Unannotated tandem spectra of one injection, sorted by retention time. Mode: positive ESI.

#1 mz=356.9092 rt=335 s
big peaks:
90.9766, 220.9346, 288.9213
mid-size peaks:
320.8585
small peaks:
73.0287, 89.0599, 126.0432, 159.1174, 241.8398, 247.9229, 258.9065, 301.3558, 338.8706

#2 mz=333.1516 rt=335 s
big peaks:
135.0029, 333.1518
mid-size peaks:
149.0596, 227.1997
small peaks:
58.9135, 74.9277, 84.9606, 115.8948, 172.8335, 217.7689, 236.9657, 269.1412

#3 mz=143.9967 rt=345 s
big peaks:
79.0180, 84.9597, 88.0231, 121.9661
mid-size peaks:
56.9652, 62.9294, 70.0128, 102.9702, 103.9555, 120.9807, 122.0191
small peaks:
60.9581, 80.0159, 81.0144, 86.0965, 90.0195, 91.0278, 97.0076, 97.0283, 98.0600, 98.0963, 99.0440, 120.0236, 134.0123

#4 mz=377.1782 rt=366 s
big peaks:
227.2004, 290.8961, 308.9063, 377.1784
small peaks:
65.0623, 83.9249, 90.9767, 181.9789

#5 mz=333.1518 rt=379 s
big peaks:
135.0029, 227.2003, 333.1514
mid-size peaks:
149.0596
small peaks:
67.0210, 83.0707, 90.9461, 142.9197, 236.9634, 302.9066

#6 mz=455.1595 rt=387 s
big peaks:
455.1600
mid-size peaks:
57.9808, 199.1696, 318.8602, 322.8676

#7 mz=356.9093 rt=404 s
big peaks:
90.9766, 220.9345, 288.9211
mid-size peaks:
320.8580
small peaks:
95.0854, 98.0656, 151.8961, 195.0341, 309.8992, 338.8701

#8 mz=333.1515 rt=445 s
big peaks:
227.2007, 333.1516
mid-size peaks:
129.9876, 135.0030
small peaks:
149.0594, 185.1303, 264.8681, 291.8650, 309.8757

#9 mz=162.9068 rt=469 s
big peaks:
50.0557, 53.0568, 55.0547, 57.0339, 60.9539, 81.0339, 92.9089, 121.0646, 128.9861, 131.9747, 162.9078

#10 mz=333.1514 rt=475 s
big peaks:
333.1518
mid-size peaks:
129.9874, 227.2007
small peaks:
91.0539, 106.0871, 128.9551, 256.1508, 286.8650, 291.8666

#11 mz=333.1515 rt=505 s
big peaks:
333.1513
mid-size peaks:
129.9879, 227.2006
small peaks:
50.0368, 286.8598

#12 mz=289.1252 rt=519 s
big peaks:
289.1255
mid-size peaks:
90.9764, 107.9666, 184.8886
small peaks:
159.0776

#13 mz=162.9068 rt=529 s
big peaks:
58.0426, 65.9303, 68.9825, 96.0713, 105.9084, 121.0646, 162.9071

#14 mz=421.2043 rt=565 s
big peaks:
421.2000
mid-size peaks:
78.9520, 80.9482, 90.9770, 163.0513, 198.1591, 248.1863, 259.7312, 345.0298

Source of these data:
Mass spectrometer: Q Exactive
Study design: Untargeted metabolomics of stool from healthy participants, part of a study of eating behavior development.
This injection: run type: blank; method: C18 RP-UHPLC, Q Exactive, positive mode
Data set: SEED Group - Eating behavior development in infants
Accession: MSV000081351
